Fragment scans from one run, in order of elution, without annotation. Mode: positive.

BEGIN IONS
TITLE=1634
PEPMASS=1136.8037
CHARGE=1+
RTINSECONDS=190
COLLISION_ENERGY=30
264.2685 100
632.6334 14
252.2690 11
906.8943 10
524.7287 9
265.0855 8
407.7919 8
446.2593 7
END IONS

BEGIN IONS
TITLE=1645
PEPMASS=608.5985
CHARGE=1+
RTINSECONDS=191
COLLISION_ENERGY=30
250.2532 100
236.2381 31
264.2684 15
92.1024 15
173.8683 12
293.1895 12
59.0614 10
END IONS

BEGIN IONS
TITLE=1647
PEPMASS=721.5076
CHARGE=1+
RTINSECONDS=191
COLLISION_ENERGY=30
59.0613 100
184.0736 26
185.0766 4
92.1044 3
480.3930 3
653.3168 3
86.0971 3
85.9352 2
95.0387 2
400.4070 2
88.1128 2
101.1343 2
201.0997 2
END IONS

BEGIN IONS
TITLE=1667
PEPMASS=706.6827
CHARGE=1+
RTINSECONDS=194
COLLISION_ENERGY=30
59.0614 100
184.0735 32
88.1125 3
456.6632 3
86.0972 2
56.9821 2
289.7354 2
END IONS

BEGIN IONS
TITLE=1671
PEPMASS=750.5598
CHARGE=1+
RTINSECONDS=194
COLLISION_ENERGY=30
88.1128 100
102.1285 4
184.0735 3
END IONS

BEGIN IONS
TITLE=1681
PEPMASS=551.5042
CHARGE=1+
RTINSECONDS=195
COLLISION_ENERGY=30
57.0709 100
71.0865 91
95.0862 84
551.5011 64
85.1018 56
92.1034 44
81.0706 43
83.0864 43
59.0612 34
109.1018 33
69.0708 26
67.0550 21
97.1014 20
123.1172 17
137.1329 14
239.2366 13
55.0552 11
320.3055 11
END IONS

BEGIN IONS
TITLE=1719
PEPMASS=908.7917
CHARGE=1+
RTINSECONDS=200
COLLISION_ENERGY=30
92.1016 100
184.0736 57
167.2020 41
552.4428 39
552.0690 37
92.1067 35
387.2016 34
237.8605 34
220.8155 33
136.9308 32
79.0544 32
87.8959 31
END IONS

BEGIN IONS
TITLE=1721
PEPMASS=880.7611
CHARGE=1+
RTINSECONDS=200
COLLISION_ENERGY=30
184.0734 100
92.1024 89
95.0866 40
259.3102 33
735.4089 32
431.7362 31
511.4645 31
735.5946 28
68.9444 28
214.9745 28
126.0273 27
129.1641 27
93.0698 26
END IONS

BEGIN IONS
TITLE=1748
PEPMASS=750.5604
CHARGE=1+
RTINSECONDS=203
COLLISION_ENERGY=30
88.1128 100
92.1022 6
135.9848 5
565.0620 4
287.6837 3
588.1043 3
271.1266 3
202.1829 3
451.3365 3
171.1192 3
451.1909 3
196.1205 3
77.0335 3
END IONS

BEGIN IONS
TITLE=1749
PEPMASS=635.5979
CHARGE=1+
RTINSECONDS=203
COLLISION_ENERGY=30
95.0863 100
57.0709 97
92.1008 94
71.0863 80
109.1015 65
635.5923 64
81.0706 60
83.0863 37
69.0707 31
67.0553 29
245.0723 29
130.1710 28
END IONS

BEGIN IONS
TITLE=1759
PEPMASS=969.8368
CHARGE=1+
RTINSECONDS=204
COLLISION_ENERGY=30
184.0736 100
86.0972 8
667.5416 5
367.8697 4
739.6981 4
311.1921 4
169.1482 4
189.8219 4
220.1419 4
END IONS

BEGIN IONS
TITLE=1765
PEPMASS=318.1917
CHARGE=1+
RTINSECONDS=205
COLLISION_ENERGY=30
92.1037 100
99.0444 48
127.0308 25
163.1714 23
184.8468 23
113.0593 22
END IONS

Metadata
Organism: Homo sapiens
Acquired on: Thermo Q Exactive Orbitrap
Extract: methanol
Method: positive ion mode, C18 reversed phase
Strain: A375
Material: melanoma cells
Run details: chromatography: Reversed phase; Phenomenex Kinetex C18 (30 x 2.1mm,1.7 um)
Project: Ranolazine induced metabolic rewiring improves melanoma responses to targeted therapy and immunotherapy - lipidomics
